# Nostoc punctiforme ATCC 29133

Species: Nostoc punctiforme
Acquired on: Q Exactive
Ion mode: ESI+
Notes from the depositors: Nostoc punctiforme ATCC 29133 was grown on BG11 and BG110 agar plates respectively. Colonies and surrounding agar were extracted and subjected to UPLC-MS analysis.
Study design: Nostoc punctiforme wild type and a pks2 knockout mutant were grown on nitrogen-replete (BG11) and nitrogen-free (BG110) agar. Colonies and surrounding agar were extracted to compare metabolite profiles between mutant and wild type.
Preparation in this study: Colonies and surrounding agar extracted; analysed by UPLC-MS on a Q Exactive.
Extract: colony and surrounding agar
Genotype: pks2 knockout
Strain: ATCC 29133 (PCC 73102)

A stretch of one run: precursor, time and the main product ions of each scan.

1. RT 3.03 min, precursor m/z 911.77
85.029 15
97.028 7
127.038 13
145.049 11
263.058 3
423.078 21
425.115 3
441.090 15
506.137 7
585.131 100

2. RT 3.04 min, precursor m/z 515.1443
85.029 7
127.039 7
272.064 18
281.070 7
344.085 10
353.090 81
354.092 7
434.116 100
435.119 11
450.838 6

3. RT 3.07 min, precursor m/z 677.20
344.084 30
353.091 52
425.110 34
434.116 72
515.142 86
516.143 17
522.148 28
596.169 100
596.670 54
642.190 42

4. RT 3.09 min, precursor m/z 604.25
196.082 11
220.082 6
222.098 5
238.092 37
239.096 4
240.108 100

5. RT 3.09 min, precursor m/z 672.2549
182.067 4
240.108 100
241.111 11
256.103 6
402.161 6
418.155 18
419.157 3
444.207 3
606.258 2
622.255 3

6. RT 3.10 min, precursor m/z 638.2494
156.051 13
181.059 4
198.061 3
210.062 9
240.108 4
254.087 66
255.092 6
272.098 100
273.101 12
434.149 3

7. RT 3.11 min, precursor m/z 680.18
85.028 8
127.038 8
276.286 8
278.054 13
280.836 7
326.057 8
482.159 8
524.166 100
525.165 29
604.746 9

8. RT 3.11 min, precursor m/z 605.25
196.082 12
220.082 2
222.098 6
238.092 11
240.108 100
241.111 3

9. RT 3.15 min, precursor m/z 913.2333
92.039 9
423.078 20
441.091 18
466.852 2
585.132 100
586.135 23

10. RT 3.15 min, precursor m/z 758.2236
344.085 39
353.090 47
425.111 71
434.116 62
515.143 45
596.169 88
596.669 33
677.194 100
677.696 83
678.195 31

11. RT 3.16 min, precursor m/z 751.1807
80.948 10
92.046 13
333.049 8
345.047 8
363.058 10
423.079 100
441.088 58
442.092 26
585.131 8
725.127 8

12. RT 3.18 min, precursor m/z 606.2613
196.082 12
222.098 5
238.092 6
240.108 100
241.111 10
